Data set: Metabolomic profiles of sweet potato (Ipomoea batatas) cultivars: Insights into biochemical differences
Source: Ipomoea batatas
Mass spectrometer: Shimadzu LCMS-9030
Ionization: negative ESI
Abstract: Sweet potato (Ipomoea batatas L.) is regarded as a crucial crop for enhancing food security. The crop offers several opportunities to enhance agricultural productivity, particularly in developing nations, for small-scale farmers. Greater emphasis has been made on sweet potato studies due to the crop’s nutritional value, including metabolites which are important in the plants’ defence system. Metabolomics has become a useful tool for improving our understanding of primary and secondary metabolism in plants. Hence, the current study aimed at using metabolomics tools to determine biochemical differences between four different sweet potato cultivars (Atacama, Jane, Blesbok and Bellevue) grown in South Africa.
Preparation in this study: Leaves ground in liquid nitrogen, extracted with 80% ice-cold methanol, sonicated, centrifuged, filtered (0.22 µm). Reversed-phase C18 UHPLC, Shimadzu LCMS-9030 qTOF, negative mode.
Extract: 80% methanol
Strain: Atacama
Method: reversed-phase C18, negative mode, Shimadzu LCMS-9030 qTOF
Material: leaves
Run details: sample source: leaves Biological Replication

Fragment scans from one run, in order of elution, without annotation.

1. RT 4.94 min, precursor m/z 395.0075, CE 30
[315.0518, 100]

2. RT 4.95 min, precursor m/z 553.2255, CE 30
[126.9996, 100]

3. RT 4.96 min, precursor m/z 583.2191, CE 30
[375.0680, 100]
[161.0475, 70]

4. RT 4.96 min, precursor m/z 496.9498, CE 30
[314.0427, 100]
[416.9921, 86]
[333.5322, 20]

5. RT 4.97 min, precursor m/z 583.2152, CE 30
[375.0749, 100]

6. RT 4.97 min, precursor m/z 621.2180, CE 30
[127.0005, 100]

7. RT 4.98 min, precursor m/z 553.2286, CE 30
[127.0009, 100]
[113.0234, 59]
[145.8364, 16]

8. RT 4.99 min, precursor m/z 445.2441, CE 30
[299.3173, 100]

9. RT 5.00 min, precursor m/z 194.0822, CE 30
[134.0329, 100]

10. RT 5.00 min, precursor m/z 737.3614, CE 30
[293.2113, 100]
[397.1337, 58]
[415.1447, 26]

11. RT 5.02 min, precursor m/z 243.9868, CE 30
[242.0224, 100]
[214.0242, 26]

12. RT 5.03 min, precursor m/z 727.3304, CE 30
[193.0513, 100]

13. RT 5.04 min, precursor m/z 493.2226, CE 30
[293.1757, 100]
[325.2012, 40]
[249.1895, 27]

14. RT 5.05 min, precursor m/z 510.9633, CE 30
[431.0063, 100]
[415.9804, 23]
[313.0357, 19]

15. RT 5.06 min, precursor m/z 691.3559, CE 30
[293.2122, 100]

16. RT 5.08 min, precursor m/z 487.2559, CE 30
[117.9346, 100]

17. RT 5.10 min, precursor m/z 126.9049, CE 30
[126.9047, 100]

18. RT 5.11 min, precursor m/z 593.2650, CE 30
[593.2645, 100]
[225.0092, 9]

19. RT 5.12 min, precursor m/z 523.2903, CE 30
[161.0247, 100]
[431.2469, 78]
[449.2547, 61]
[146.5613, 15]

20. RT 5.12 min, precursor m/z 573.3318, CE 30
[148.2450, 100]

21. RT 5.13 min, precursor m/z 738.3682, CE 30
[294.2156, 100]
[397.1347, 89]
[398.1398, 83]
[293.2153, 60]

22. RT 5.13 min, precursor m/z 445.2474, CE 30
[173.3467, 100]

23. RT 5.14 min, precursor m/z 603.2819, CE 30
[161.0244, 100]
[603.2816, 59]

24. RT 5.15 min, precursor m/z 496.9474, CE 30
[314.0438, 100]
[416.9881, 68]

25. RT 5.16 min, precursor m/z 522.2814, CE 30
[430.2343, 100]
[522.2847, 80]
[161.0264, 77]
[179.0347, 58]

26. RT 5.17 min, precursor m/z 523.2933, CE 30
[431.2426, 100]
[161.0235, 99]
[523.2932, 93]
[449.2553, 74]

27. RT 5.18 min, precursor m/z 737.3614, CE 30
[293.2119, 100]
[415.1449, 90]
[397.1355, 61]
[275.2093, 6]

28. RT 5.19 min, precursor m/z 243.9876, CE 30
[242.0226, 100]
[214.0275, 95]

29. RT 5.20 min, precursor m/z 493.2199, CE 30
[293.1759, 100]
[249.1855, 50]

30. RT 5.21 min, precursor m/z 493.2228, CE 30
[293.1758, 100]
[325.2027, 54]

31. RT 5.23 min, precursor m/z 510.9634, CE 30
[431.0046, 100]
[161.0235, 12]
[349.0703, 10]

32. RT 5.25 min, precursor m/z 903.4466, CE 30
[903.4472, 100]

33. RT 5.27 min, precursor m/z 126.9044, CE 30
[126.9049, 100]

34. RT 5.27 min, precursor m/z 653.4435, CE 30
[653.4457, 100]
[418.7222, 75]
[209.5463, 63]

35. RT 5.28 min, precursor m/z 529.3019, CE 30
[293.2158, 100]

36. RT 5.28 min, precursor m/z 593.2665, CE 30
[593.2653, 100]
[209.0440, 22]
[225.0062, 19]
[121.0287, 13]

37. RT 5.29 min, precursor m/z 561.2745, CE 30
[161.0229, 100]
[561.2743, 60]
[179.0343, 27]

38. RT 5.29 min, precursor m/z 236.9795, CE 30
[200.0835, 100]

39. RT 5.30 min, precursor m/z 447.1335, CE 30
[447.1361, 100]
[284.0331, 22]

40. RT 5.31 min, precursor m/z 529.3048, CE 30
[396.7779, 100]

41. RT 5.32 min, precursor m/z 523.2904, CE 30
[431.2454, 100]
[449.2577, 88]
[161.0244, 80]
[523.2960, 43]
[434.6737, 20]

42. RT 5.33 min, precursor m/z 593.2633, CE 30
[593.2656, 100]

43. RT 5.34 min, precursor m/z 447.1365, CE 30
[447.1356, 100]
[194.3808, 5]

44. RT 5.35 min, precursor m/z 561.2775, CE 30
[161.0242, 100]
[353.0876, 43]

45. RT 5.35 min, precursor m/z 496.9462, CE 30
[416.9895, 100]
[314.0469, 79]

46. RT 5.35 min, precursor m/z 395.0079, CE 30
[165.0171, 100]

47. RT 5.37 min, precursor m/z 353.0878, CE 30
[191.0562, 100]

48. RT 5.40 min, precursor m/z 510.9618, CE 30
[431.0054, 100]
[415.9826, 15]

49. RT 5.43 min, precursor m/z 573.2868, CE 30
[291.1961, 100]
[505.2843, 33]

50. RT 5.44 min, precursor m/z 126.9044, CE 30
[126.9046, 100]

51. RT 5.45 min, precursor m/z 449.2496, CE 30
[161.0241, 100]
[162.0291, 38]
[287.2205, 21]

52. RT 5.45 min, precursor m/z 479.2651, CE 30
[161.0246, 100]
[447.2407, 14]
[133.0287, 11]
[285.2059, 10]
[429.2288, 7]

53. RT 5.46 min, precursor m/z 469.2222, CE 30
[469.2189, 100]
[179.0341, 93]
[135.0444, 44]
[107.8985, 35]

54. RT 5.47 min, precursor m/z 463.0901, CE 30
[300.0281, 100]

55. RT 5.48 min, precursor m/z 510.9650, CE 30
[431.0083, 100]

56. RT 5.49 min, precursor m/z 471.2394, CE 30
[471.2392, 100]

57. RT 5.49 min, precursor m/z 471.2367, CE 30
[471.2389, 100]
[161.0260, 44]

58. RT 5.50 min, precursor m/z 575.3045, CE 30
[293.2119, 100]
[275.2088, 21]
[368.9275, 13]

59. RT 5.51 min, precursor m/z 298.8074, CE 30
[126.9051, 100]

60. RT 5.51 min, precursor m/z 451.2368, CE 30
[174.0153, 100]
[162.0264, 71]

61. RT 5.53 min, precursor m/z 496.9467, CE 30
[416.9908, 100]
[314.0410, 36]

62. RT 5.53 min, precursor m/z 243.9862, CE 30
[241.0165, 100]

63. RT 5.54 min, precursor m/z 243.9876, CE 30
[242.0254, 100]

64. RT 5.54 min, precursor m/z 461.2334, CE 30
[293.2122, 100]
[275.2024, 75]

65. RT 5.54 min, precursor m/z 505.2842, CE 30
[145.0309, 100]
[413.2316, 54]
[431.2471, 38]
[505.2828, 36]

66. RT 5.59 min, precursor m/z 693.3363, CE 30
[397.1344, 100]
[249.1870, 68]
[397.6107, 27]
[339.0513, 26]

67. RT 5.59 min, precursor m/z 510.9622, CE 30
[431.0065, 100]
[313.0344, 24]
[118.3827, 8]

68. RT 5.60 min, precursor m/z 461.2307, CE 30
[293.2105, 100]
[275.2022, 50]
[123.8720, 12]

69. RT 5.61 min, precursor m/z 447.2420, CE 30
[161.0239, 100]
[447.2446, 18]

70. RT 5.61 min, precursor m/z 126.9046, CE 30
[126.9058, 100]

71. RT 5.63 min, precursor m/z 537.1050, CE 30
[375.0701, 100]
[201.0178, 27]

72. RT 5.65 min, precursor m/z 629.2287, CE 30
[629.2269, 100]
[468.1754, 99]
[313.1219, 73]

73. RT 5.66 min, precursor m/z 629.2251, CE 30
[629.2261, 100]
[468.1772, 49]
[311.1060, 35]
[289.1219, 27]
[313.1210, 21]

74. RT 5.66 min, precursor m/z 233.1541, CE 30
[233.1556, 100]

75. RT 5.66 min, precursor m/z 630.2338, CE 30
[469.1838, 100]

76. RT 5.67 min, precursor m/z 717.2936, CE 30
[555.2628, 100]
[351.0761, 95]

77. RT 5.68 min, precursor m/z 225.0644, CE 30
[177.7573, 100]

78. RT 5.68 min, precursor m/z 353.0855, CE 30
[191.0573, 100]
[183.0120, 44]

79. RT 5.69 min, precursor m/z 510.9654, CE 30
[431.0074, 100]
[313.0352, 21]
[455.4887, 10]

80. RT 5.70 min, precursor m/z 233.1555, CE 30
[233.1533, 100]
[183.0146, 34]

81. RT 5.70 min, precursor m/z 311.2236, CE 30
[149.0982, 100]
[183.0097, 87]
[152.3466, 34]

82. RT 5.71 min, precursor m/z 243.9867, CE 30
[149.0054, 100]
[186.0323, 89]
[239.9358, 53]

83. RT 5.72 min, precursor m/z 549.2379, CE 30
[549.2406, 100]
[122.7948, 12]

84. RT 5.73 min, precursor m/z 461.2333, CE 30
[293.2101, 100]

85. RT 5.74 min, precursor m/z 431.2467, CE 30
[145.0284, 100]
[119.0486, 53]
[163.0390, 52]

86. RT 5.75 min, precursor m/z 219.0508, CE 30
[148.0370, 100]

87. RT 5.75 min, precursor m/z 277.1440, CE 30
[205.1613, 100]

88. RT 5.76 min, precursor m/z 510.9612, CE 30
[431.0030, 100]
[313.0396, 30]

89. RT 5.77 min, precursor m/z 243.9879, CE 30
[242.0211, 100]
[227.0352, 59]

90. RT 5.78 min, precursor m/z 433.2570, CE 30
[145.0295, 100]
[287.2254, 22]

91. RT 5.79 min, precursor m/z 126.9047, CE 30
[126.9052, 100]

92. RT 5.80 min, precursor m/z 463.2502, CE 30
[295.2297, 100]
[300.0279, 33]

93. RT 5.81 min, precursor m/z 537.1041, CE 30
[375.0707, 100]

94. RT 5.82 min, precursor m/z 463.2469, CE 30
[295.2279, 100]
[300.0281, 54]

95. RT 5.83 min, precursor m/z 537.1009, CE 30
[375.0715, 100]

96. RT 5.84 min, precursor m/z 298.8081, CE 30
[126.9052, 100]
[127.5651, 16]

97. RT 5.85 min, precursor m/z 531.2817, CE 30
[249.1853, 100]

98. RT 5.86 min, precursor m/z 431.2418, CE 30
[145.0295, 100]
[390.6459, 13]

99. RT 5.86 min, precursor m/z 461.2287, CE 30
[293.2114, 100]

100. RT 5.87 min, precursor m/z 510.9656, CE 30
[431.0070, 100]
[133.0257, 9]

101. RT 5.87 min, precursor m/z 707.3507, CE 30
[263.2006, 100]
[397.1325, 98]
[415.1416, 78]

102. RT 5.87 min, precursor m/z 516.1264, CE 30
[179.0337, 100]
[191.0559, 72]
[180.0386, 59]
[135.0433, 37]

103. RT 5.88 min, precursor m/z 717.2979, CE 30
[555.2595, 100]
[173.0444, 91]

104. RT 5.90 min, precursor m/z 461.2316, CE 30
[293.2099, 100]

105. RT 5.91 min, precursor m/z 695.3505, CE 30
[397.1333, 100]
[251.1981, 83]
[415.1495, 81]

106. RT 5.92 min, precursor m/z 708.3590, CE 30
[415.1497, 100]
[397.1343, 76]
[398.1439, 62]

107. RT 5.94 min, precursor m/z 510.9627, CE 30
[431.0051, 100]
[313.0335, 39]
[230.5368, 11]
[146.8792, 11]

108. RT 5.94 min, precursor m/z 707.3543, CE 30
[397.1363, 100]
[263.2011, 73]
[415.1460, 28]
[179.0554, 12]

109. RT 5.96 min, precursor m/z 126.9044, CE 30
[126.9040, 100]

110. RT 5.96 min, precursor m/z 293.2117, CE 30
[174.8857, 100]
[174.8785, 93]

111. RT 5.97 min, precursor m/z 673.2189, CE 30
[673.2218, 100]
[248.7027, 14]

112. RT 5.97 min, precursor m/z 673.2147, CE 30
[673.2185, 100]
[569.1772, 43]

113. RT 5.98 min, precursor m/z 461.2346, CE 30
[293.2106, 100]
[215.4073, 26]

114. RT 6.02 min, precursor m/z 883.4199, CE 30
[559.1891, 100]
[577.2040, 22]
[837.4022, 22]

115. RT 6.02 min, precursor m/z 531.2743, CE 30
[461.2587, 100]
[249.1869, 64]
[463.2621, 18]
[417.3507, 13]

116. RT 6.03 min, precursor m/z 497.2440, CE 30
[461.2562, 100]
[245.0446, 64]
[416.9940, 45]
[161.0228, 39]
[314.0429, 33]
[134.0368, 22]

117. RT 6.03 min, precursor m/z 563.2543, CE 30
[563.2562, 100]
[225.0067, 29]
[396.5420, 7]
[101.7554, 7]

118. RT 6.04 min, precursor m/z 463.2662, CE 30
[463.2697, 100]
[295.2268, 77]
[135.0431, 62]
[134.0362, 56]
[179.0337, 52]
[431.2415, 38]
[300.0232, 37]
[175.0389, 36]
[161.0237, 32]
[277.2179, 30]
